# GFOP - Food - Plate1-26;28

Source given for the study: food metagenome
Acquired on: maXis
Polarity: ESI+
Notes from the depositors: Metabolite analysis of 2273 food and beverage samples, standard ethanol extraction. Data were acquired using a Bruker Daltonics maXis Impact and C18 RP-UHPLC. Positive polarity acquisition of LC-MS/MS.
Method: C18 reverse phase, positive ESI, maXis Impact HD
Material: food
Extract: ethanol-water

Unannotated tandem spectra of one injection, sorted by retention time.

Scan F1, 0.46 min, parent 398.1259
85.0275:2 98.9798:2 127.0401:4 145.0506:2 155.0488:5 158.9997:3 161.0271:2 164.0527:10 170.0298:2 177.0065:3 182.0354:3 191.0414:5 200.0431:3 219.0167:3 227.0679:100 228.0687:4 229.0609:2 236.0732:9 237.0308:5 279.0366:5 291.0763:4 309.0862:10

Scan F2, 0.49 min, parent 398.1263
127.0364:5 155.0453:5 158.9998:5 164.0515:23 177.0041:7 191.0386:6 200.0425:5 201.0062:5 219.0154:4 227.0659:100 236.0738:18 279.0342:9 291.0795:4 309.0807:6

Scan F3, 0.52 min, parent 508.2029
103.0530:3 120.0807:90 121.0856:5 131.0507:3 149.0593:7 166.0861:100 167.0891:12 168.0929:2

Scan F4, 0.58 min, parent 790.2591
115.0393:1 124.0387:3 127.0388:5 145.0488:6 163.0593:3 250.0702:11 268.0810:20 269.0875:2 286.0925:100 287.0951:12 288.0925:2 394.1146:6 412.1251:2 430.1326:7 431.1360:2 448.1464:20 449.1513:4 450.1501:1 473.1552:1 622.0298:13 623.0363:2

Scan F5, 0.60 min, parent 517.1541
189.0083:5 192.0335:5 261.0253:4 279.0418:5 291.0414:4 339.1021:4 347.0950:20 486.1243:8 514.1658:8 515.1380:39 517.1523:100

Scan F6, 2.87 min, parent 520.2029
81.0330:3 85.0273:3 97.0291:3 106.0291:43 107.0321:4 109.0298:13 124.0394:72 125.0433:5 127.0380:8 145.0478:4 166.0512:3 196.0578:2 232.0606:4 250.0710:60 251.0741:11 268.0824:100 269.0852:17 270.0878:2 286.0919:7 412.1210:2 430.1362:15 431.1389:4

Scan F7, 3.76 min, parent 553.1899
145.0486:2 151.0397:2 158.9975:2 177.0062:2 185.0121:2 219.0152:2 285.0850:2 347.0948:11 348.1035:2 365.0959:1 553.1902:100

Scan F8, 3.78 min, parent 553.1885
119.0846:11 133.1001:26 135.1197:9 145.0496:14 175.1478:63 193.1596:17 200.0445:35 211.1655:9 279.0338:13 287.1146:20 337.1071:11 347.0995:19 365.1042:12 553.1920:100

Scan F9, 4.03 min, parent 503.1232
185.0409:26 201.0082:3 219.0149:4 237.0246:4 261.0269:5 279.0328:4 317.0621:7 338.0398:42 339.0457:36 340.0547:6 357.0576:3 391.0386:3 501.0999:100

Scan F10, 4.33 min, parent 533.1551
191.0386:93 200.0431:100 272.0684:23 279.0360:36 281.0705:52 333.2098:23

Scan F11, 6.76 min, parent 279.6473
86.0973:20 98.9851:13 104.1070:9 118.9219:9 125.0002:55 128.9860:15 130.9987:15 136.9323:18 146.9964:13 147.0438:7 154.9416:11 162.9469:11 172.9512:11 180.9587:21 181.0241:7 184.0737:100 185.0756:8 190.9642:19 198.9670:25 216.9795:26 217.9844:10 240.1001:46

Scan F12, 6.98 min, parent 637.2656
154.9433:3 210.9657:2 228.9810:7 316.9938:3 335.0074:4 378.0969:8 387.0991:5 391.0246:3 419.1918:3 457.2032:28 457.7042:9 458.2016:7 459.1217:4 466.2021:3 467.2102:3 475.1231:2 475.2141:100 476.2181:25 477.2151:4 493.2266:7 547.2355:2 637.2681:40

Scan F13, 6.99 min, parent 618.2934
176.9928:8 203.0532:11 265.0084:22 283.0202:49 331.9552:11 339.2913:96 340.2927:24 357.0570:9 393.9687:18 413.9786:18 415.9735:14 441.2404:37 442.2454:6 455.9890:16 457.9871:6 459.2475:18 475.2108:11 475.9914:20 477.9899:41 540.0063:100 541.0137:10 558.0158:33

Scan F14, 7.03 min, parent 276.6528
86.0953:15 104.1076:44 112.9892:26 125.0019:25 131.0034:18 136.9300:42 139.0300:16 149.0096:24 154.9423:62 166.0609:10 167.0247:12 172.9538:31 180.9577:14 184.0738:100 190.9619:32 198.9685:26 210.9712:17 216.9763:41 228.9754:29 246.9843:12 258.0451:21

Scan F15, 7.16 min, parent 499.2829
104.1075:13 120.9671:8 184.0732:73 185.0773:7 195.0035:13 228.9789:9 308.9454:13 313.2729:6 339.2216:7 339.2911:53 340.2934:9 379.2823:8 441.2370:9 457.2046:7 459.2492:100 460.2546:23 473.2014:7 475.2137:99 476.2191:29 493.2256:12 496.3351:9 497.3447:9

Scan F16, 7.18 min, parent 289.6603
86.0978:10 104.1068:50 112.9924:21 125.0001:25 131.0018:15 139.0309:13 149.0118:11 172.9537:10 180.9576:18 184.0740:100 188.9252:10 196.9306:12 198.9733:18 210.9663:13 214.9421:25 216.9788:31 228.9761:15 237.9930:11 240.0975:18 256.0037:50 270.9689:12 274.0105:17

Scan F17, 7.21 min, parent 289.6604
86.0967:11 104.1055:47 125.0000:22 130.9990:20 136.9283:13 139.0300:17 149.0123:16 154.9413:13 180.9600:18 184.0739:100 190.9610:9 196.9311:11 198.9690:16 210.9711:11 214.9418:30 216.9794:21 237.9907:12 240.0324:9 240.1019:15 256.0049:54 270.9657:11 274.0146:16

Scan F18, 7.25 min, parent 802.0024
104.0854:7 104.1063:100 105.1126:9 146.9809:7 184.0744:21 339.2849:23 485.2621:29 486.2750:7 504.3469:22 508.7502:6 511.7905:11 512.2863:9 522.3492:27 541.3276:59 541.8295:32 542.3317:6 544.3342:44 545.3281:13 560.3074:9 659.6020:14 661.6102:7 802.0040:24

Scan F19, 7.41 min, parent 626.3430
127.0377:7 203.0526:9 265.0077:8 283.0203:14 323.1604:4 341.3069:13 342.3119:4 427.3056:4 443.2565:11 449.2867:32 450.2920:4 461.2685:6 467.2989:34 468.3040:6 478.9932:4 541.0046:12 559.0185:5 622.0306:5 623.0320:100 623.3185:27 624.0345:28 624.3216:15

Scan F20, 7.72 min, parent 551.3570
124.9994:3 184.0733:100 367.3160:13 368.3220:3 551.3566:22

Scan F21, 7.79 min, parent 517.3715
86.0967:2 184.0742:15 475.2140:3 517.3713:100

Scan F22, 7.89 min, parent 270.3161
85.1021:16 270.3162:100

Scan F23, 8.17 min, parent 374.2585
81.0705:4 95.0887:6 109.0991:3 112.0313:3 123.1157:5 131.0014:23 135.1193:5 149.0129:31 149.1330:5 161.1333:4 167.0221:21 197.1177:6 206.1249:7 223.0515:3 263.2368:6 319.1948:18 337.2058:100 338.2097:17 339.2164:3 355.2155:20 356.2191:3 374.2601:4

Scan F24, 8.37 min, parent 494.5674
184.0733:13 307.1130:2 363.1723:7 364.1736:3 441.1996:2 494.5674:100

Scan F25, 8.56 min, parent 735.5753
184.0740:43 185.0753:2 244.1506:4 304.2623:1 376.2749:10 376.3203:2 376.7746:5 377.2763:1 379.2823:100 380.2868:25 381.2907:2 735.5731:2

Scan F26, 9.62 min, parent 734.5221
124.9995:1 184.0737:100 185.0775:6 262.2496:3 272.2579:2 280.2628:4 281.2639:1 298.2793:4 480.2904:1 534.4890:3 535.4898:1 552.5004:18 553.4998:8 570.5081:8 571.5164:4 573.4939:2 574.4922:2 590.4950:3 731.5052:3 734.5193:67

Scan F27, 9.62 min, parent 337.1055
256.2639:17 257.2681:4 298.3097:100 299.3144:11 337.1075:4

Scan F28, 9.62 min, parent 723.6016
85.1009:1 95.0848:1 109.1007:1 113.1350:1 123.1166:1 184.0732:17 239.2379:5 240.2401:2 313.2728:5 551.4034:1 551.5045:47 552.5083:15 553.5118:4 579.5341:1 601.5218:2 625.5253:1 720.4789:3 721.4587:1 723.6016:100

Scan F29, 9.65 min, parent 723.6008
95.0866:2 97.1022:2 109.1020:2 125.0012:2 184.0735:100 185.0782:4 239.1974:1 239.2355:6 313.2776:4 314.2775:2 397.3654:2 551.5059:38 552.5089:14 723.6005:22

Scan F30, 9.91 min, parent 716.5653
184.0742:63 245.2270:9 250.2523:9 256.2647:12 262.2537:100 263.2542:28 280.2639:39 298.2742:36 316.2840:25 504.4774:10 516.4792:24 518.4971:19 519.5056:8 534.4861:25 535.4940:9 536.5031:100 537.5083:46 538.5142:10 554.5172:59 555.5173:25 575.5009:37 576.5058:13
